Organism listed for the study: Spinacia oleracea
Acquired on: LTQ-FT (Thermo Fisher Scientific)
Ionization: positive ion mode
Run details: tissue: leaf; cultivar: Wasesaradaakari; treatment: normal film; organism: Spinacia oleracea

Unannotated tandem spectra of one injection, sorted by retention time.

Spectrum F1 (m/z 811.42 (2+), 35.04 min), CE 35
M/Z: 1221.51; 1165.48; 1164.47; 788.16; 737.50; 736.61; 722.60; 680.97; 680.06; 666.17
Abund: 101; 138; 179; 132; 130; 1000; 205; 133; 657; 231

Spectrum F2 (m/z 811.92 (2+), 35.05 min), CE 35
M/Z: 1222.47; 1166.48; 1165.51; 788.99; 788.28; 736.96; 722.81; 680.58; 679.88; 666.19
Abund: 93; 104; 172; 106; 90; 1000; 128; 570; 147; 190

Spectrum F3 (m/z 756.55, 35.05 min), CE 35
M/Z: 738.77; 721.11; 673.88; 615.33; 573.71; 500.42; 496.33; 478.42; 477.46
Abund: 201; 178; 346; 174; 511; 797; 1000; 513; 88

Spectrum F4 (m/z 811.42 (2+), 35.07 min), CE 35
M/Z: 1222.44; 1165.52; 1164.48; 788.48; 737.44; 736.60; 722.59; 680.99; 680.09; 666.11
Abund: 89; 172; 184; 92; 199; 1000; 168; 148; 679; 240

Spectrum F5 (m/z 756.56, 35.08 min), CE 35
M/Z: 738.75; 729.23; 713.97; 611.29; 573.18; 500.30; 496.29; 478.38; 440.20; 335.46
Abund: 262; 168; 123; 142; 177; 1000; 724; 458; 198; 192

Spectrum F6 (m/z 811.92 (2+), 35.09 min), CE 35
M/Z: 1222.37; 1165.47; 788.52; 737.44; 736.72; 722.95; 680.92; 680.14; 667.11; 666.14
Abund: 136; 249; 234; 747; 1000; 312; 542; 601; 141; 245

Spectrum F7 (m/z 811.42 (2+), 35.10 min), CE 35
M/Z: 1165.46; 1164.46; 788.04; 737.50; 736.57; 722.60; 680.84; 680.02; 666.54; 665.80
Abund: 152; 194; 149; 160; 1000; 151; 139; 695; 180; 114

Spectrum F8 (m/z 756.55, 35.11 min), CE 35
M/Z: 728.58; 663.61; 609.22; 586.54; 573.73; 517.61; 502.61; 500.33; 496.47; 478.39
Abund: 183; 281; 113; 211; 277; 113; 86; 1000; 234; 381

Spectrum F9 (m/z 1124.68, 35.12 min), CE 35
M/Z: 1106.58; 1105.59; 1096.59; 1067.61; 1066.55; 1065.67; 1038.60; 995.59; 994.71; 864.43
Abund: 280; 55; 32; 65; 1000; 365; 53; 76; 41; 31

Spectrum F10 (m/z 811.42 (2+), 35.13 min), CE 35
M/Z: 1165.45; 1164.48; 788.09; 737.47; 736.59; 722.62; 680.97; 680.08; 666.58; 665.73
Abund: 165; 212; 209; 184; 1000; 167; 167; 846; 226; 117

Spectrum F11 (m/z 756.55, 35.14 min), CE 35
M/Z: 712.31; 658.10; 636.70; 594.28; 571.46; 517.71; 500.20; 496.74; 478.43; 455.69
Abund: 289; 262; 630; 213; 174; 221; 1000; 193; 573; 288

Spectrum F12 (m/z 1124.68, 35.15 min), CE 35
M/Z: 1106.68; 1105.73; 1096.56; 1067.58; 1066.53; 1065.58; 1038.60; 995.56; 994.52; 864.50
Abund: 264; 80; 34; 71; 1000; 335; 48; 90; 32; 37

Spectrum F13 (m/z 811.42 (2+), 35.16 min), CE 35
M/Z: 1165.43; 1164.43; 788.44; 737.42; 736.56; 722.99; 680.96; 680.09; 666.52; 665.84
Abund: 152; 183; 147; 207; 1000; 127; 142; 735; 153; 132

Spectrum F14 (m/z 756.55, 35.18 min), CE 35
M/Z: 697.37; 691.42; 563.16; 558.69; 500.21; 496.64; 496.03; 478.23; 419.07; 359.50
Abund: 236; 226; 206; 250; 1000; 384; 461; 229; 130; 123

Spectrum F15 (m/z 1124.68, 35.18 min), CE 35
M/Z: 1106.45; 1096.53; 1067.64; 1066.43; 1038.58; 995.57; 864.36
Abund: 263; 43; 78; 1000; 62; 62; 38

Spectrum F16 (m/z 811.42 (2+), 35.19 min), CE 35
M/Z: 1221.42; 1165.50; 1164.49; 788.10; 737.43; 736.59; 722.65; 680.93; 680.04; 666.07
Abund: 103; 165; 177; 150; 196; 1000; 214; 168; 627; 213

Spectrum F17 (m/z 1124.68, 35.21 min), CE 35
M/Z: 1106.56; 1105.50; 1096.63; 1067.57; 1066.53; 1065.55; 1038.61; 995.48; 994.50; 864.44
Abund: 285; 85; 29; 79; 1000; 429; 71; 89; 49; 40

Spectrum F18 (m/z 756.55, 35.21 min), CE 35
M/Z: 707.14; 684.24; 668.85; 659.48; 587.84; 500.27; 496.27; 478.37; 436.08; 291.10
Abund: 110; 84; 306; 64; 91; 1000; 307; 278; 94; 70

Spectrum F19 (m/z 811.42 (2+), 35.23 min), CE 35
M/Z: 1165.47; 1164.45; 788.05; 737.44; 736.59; 723.20; 722.38; 680.98; 680.09; 666.43
Abund: 172; 148; 175; 212; 1000; 160; 112; 137; 806; 182

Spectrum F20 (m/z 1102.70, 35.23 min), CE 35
M/Z: 1084.55; 1083.38; 1044.35; 666.33; 665.22; 648.27; 647.28; 607.26; 486.23; 485.28
Abund: 377; 95; 271; 1000; 831; 225; 266; 90; 155; 170

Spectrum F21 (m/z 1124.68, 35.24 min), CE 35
M/Z: 1106.59; 1105.55; 1096.69; 1067.56; 1066.57; 1065.58; 1038.57; 995.53; 994.50; 864.45
Abund: 250; 59; 30; 66; 1000; 330; 57; 76; 23; 29

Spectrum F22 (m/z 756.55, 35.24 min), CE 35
M/Z: 724.12; 638.27; 621.97; 573.63; 520.26; 500.33; 496.32; 482.34; 478.37; 446.20
Abund: 60; 77; 174; 196; 479; 722; 1000; 181; 882; 190

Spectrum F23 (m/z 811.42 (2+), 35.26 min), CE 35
M/Z: 1222.52; 1165.40; 1164.40; 788.40; 737.35; 736.68; 722.78; 680.98; 680.14; 666.48
Abund: 125; 232; 152; 239; 290; 1000; 213; 126; 653; 208

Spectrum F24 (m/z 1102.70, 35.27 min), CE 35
M/Z: 1084.80; 1084.17; 1044.41; 666.31; 665.24; 648.19; 647.19; 608.19; 486.18; 485.21
Abund: 256; 276; 369; 1000; 925; 284; 213; 150; 253; 212

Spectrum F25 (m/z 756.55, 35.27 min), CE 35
M/Z: 738.00; 732.87; 674.35; 670.32; 500.37; 496.37; 478.20; 473.96; 335.19; 258.45
Abund: 231; 108; 358; 105; 1000; 965; 221; 81; 66; 119

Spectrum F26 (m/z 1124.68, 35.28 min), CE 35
M/Z: 1106.47; 1096.61; 1067.67; 1066.59; 1065.66; 1038.67; 995.55; 949.44; 899.45; 864.46
Abund: 286; 35; 78; 1000; 174; 60; 88; 27; 20; 34

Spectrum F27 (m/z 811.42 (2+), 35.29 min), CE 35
M/Z: 1222.44; 1165.49; 1164.52; 788.13; 736.95; 736.27; 722.65; 681.01; 680.13; 666.18
Abund: 183; 233; 198; 149; 1000; 417; 223; 206; 847; 269

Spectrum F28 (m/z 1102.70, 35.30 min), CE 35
M/Z: 1084.57; 1044.38; 893.24; 892.41; 666.38; 665.26; 648.41; 647.22; 486.28; 485.26
Abund: 422; 226; 102; 96; 1000; 792; 331; 285; 247; 209

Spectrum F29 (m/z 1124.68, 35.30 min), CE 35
M/Z: 1106.56; 1105.49; 1096.61; 1067.62; 1066.56; 1065.54; 1038.57; 995.55; 994.54; 864.43
Abund: 252; 111; 39; 81; 1000; 515; 59; 76; 48; 33

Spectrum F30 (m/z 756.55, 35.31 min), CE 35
M/Z: 695.98; 576.38; 570.38; 537.38; 518.19; 500.51; 496.39; 478.28; 474.59; 306.34
Abund: 117; 171; 160; 117; 443; 472; 586; 1000; 324; 114

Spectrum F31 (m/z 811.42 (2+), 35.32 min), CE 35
M/Z: 1221.47; 1165.44; 1164.43; 788.12; 736.99; 736.27; 722.65; 680.48; 679.82; 666.09
Abund: 193; 269; 315; 285; 1000; 961; 375; 653; 648; 435

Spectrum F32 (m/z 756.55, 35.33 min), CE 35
M/Z: 720.13; 712.34; 518.10; 500.38; 496.00; 478.36; 330.24; 329.17; 312.95; 233.88
Abund: 237; 171; 222; 773; 419; 1000; 313; 504; 412; 392

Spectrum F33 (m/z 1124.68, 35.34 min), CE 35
M/Z: 1106.58; 1105.54; 1067.65; 1066.54; 1065.57; 1038.54; 1037.56; 995.52; 994.55; 863.31
Abund: 263; 224; 45; 890; 1000; 54; 54; 85; 85; 47

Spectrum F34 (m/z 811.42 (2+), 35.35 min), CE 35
M/Z: 1221.48; 1165.45; 1164.43; 788.53; 737.44; 736.58; 722.60; 680.09; 666.65; 665.83
Abund: 115; 157; 186; 143; 151; 1000; 153; 629; 157; 117

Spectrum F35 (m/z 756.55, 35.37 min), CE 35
M/Z: 739.25; 733.13; 688.15; 615.82; 600.46; 573.15; 500.56; 496.04; 478.35; 329.32
Abund: 216; 209; 296; 389; 302; 466; 536; 292; 1000; 419

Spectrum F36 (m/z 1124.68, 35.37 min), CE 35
M/Z: 1106.56; 1105.74; 1096.59; 1067.56; 1066.56; 1065.66; 1038.57; 995.57; 994.48; 864.52
Abund: 275; 80; 34; 90; 1000; 357; 66; 90; 26; 36

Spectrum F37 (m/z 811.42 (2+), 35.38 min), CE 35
M/Z: 1165.46; 1164.45; 788.08; 736.95; 736.25; 722.64; 680.53; 679.81; 666.42; 665.79
Abund: 270; 263; 201; 1000; 647; 244; 634; 590; 255; 154

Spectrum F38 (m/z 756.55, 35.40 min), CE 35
M/Z: 739.52; 738.50; 729.10; 698.87; 690.04; 550.24; 500.08; 496.35; 478.37; 460.39
Abund: 618; 309; 210; 168; 182; 204; 542; 329; 1000; 155

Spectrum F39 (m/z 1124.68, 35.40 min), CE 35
M/Z: 1106.55; 1105.63; 1096.57; 1067.58; 1066.57; 1065.63; 1038.53; 995.55; 994.65; 864.50
Abund: 278; 72; 32; 71; 1000; 364; 50; 84; 50; 35

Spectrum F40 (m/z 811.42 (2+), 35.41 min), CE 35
M/Z: 1222.45; 1165.42; 1164.43; 788.19; 737.43; 736.61; 723.01; 681.00; 680.09; 666.13
Abund: 134; 185; 187; 197; 300; 1000; 153; 130; 776; 240

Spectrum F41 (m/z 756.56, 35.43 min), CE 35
M/Z: 738.33; 716.25; 573.32; 500.34; 496.32; 478.46; 474.28; 441.35; 422.58; 337.50
Abund: 514; 586; 429; 586; 706; 1000; 395; 191; 339; 222

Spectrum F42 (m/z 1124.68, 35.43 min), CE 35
M/Z: 1106.57; 1105.56; 1096.53; 1067.66; 1066.55; 1065.45; 1038.49; 995.59; 994.53; 864.46
Abund: 259; 145; 36; 50; 1000; 606; 63; 78; 56; 38

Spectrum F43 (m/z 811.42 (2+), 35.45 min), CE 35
M/Z: 1165.44; 1164.44; 788.04; 737.38; 736.55; 722.58; 680.98; 680.06; 666.47; 665.81
Abund: 145; 185; 177; 174; 1000; 204; 111; 657; 150; 134

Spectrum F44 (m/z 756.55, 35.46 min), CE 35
M/Z: 625.44; 607.33; 573.34; 511.31; 500.29; 496.38; 478.30; 365.56; 312.08; 250.24
Abund: 584; 260; 466; 269; 429; 491; 1000; 258; 148; 177

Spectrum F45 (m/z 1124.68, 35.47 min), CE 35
M/Z: 1106.47; 1096.57; 1067.58; 1066.55; 1065.73; 1038.64; 1037.87; 995.49; 994.49; 864.47
Abund: 319; 37; 78; 1000; 266; 57; 27; 95; 27; 41

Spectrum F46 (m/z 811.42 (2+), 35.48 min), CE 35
M/Z: 1221.41; 1165.45; 1164.40; 788.44; 737.33; 736.57; 722.68; 680.97; 680.05; 666.11
Abund: 99; 175; 220; 109; 217; 1000; 226; 145; 731; 291

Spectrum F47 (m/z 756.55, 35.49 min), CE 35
M/Z: 739.27; 737.72; 717.93; 658.50; 634.97; 573.33; 518.04; 500.31; 496.44; 478.51
Abund: 345; 1000; 430; 373; 308; 358; 419; 796; 859; 736

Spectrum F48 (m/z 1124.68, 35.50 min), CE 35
M/Z: 1107.61; 1106.59; 1105.73; 1096.59; 1067.50; 1066.56; 1065.74; 1038.59; 995.55; 864.42
Abund: 28; 254; 46; 30; 86; 1000; 253; 68; 88; 35

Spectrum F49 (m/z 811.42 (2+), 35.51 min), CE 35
M/Z: 1221.45; 1165.48; 1164.48; 788.00; 736.98; 736.31; 722.63; 680.07; 666.51; 665.81
Abund: 150; 199; 276; 200; 807; 810; 250; 1000; 192; 190

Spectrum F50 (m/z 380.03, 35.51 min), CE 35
M/Z: 311.93; 311.10; 310.01
Abund: 1000; 295; 77

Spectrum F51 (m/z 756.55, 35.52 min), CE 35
M/Z: 738.10; 728.36; 688.24; 573.70; 500.34; 496.33; 478.35; 477.04; 460.27; 336.17
Abund: 167; 139; 199; 128; 857; 234; 1000; 110; 100; 316

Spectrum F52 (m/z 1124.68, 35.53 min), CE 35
M/Z: 1106.53; 1105.52; 1067.61; 1066.53; 1065.51; 1038.51; 1037.56; 995.51; 994.50; 863.39
Abund: 260; 204; 46; 1000; 890; 62; 46; 83; 88; 43

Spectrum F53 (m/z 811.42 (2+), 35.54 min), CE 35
M/Z: 1165.52; 1164.46; 788.09; 737.43; 736.61; 722.70; 680.46; 679.83; 666.52; 665.79
Abund: 176; 182; 118; 209; 1000; 153; 442; 371; 185; 112

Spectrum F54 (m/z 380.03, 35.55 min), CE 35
M/Z: 311.94; 311.00; 309.99
Abund: 1000; 351; 93

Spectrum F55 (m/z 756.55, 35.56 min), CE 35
M/Z: 718.22; 577.33; 531.30; 530.33; 502.51; 500.24; 496.46; 489.98; 478.24; 386.25
Abund: 84; 80; 119; 137; 153; 937; 1000; 214; 635; 95

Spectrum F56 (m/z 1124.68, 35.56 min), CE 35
M/Z: 1106.57; 1105.64; 1096.55; 1067.58; 1066.56; 1065.52; 1038.56; 995.69; 994.67; 864.48
Abund: 246; 123; 39; 66; 1000; 424; 60; 75; 47; 33

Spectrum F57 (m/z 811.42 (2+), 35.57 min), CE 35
M/Z: 1221.51; 1165.52; 1164.46; 788.08; 736.95; 736.29; 722.65; 680.92; 680.04; 666.14
Abund: 128; 240; 230; 202; 1000; 524; 230; 201; 780; 281

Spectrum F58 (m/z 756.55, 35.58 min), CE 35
M/Z: 615.34; 603.32; 500.39; 496.40; 478.40; 441.25; 421.51; 346.70; 341.45; 279.18
Abund: 130; 145; 371; 1000; 751; 141; 231; 271; 139; 155

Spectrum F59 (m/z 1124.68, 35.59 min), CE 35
M/Z: 1106.61; 1105.58; 1096.61; 1067.51; 1066.61; 1065.76; 1038.60; 995.57; 994.57; 864.42
Abund: 303; 68; 41; 82; 1000; 450; 69; 96; 39; 50

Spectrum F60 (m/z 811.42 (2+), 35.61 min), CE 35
M/Z: 1221.50; 1165.50; 1164.43; 788.08; 737.39; 736.55; 722.62; 680.97; 680.02; 666.07
Abund: 98; 147; 189; 168; 197; 1000; 175; 137; 662; 234
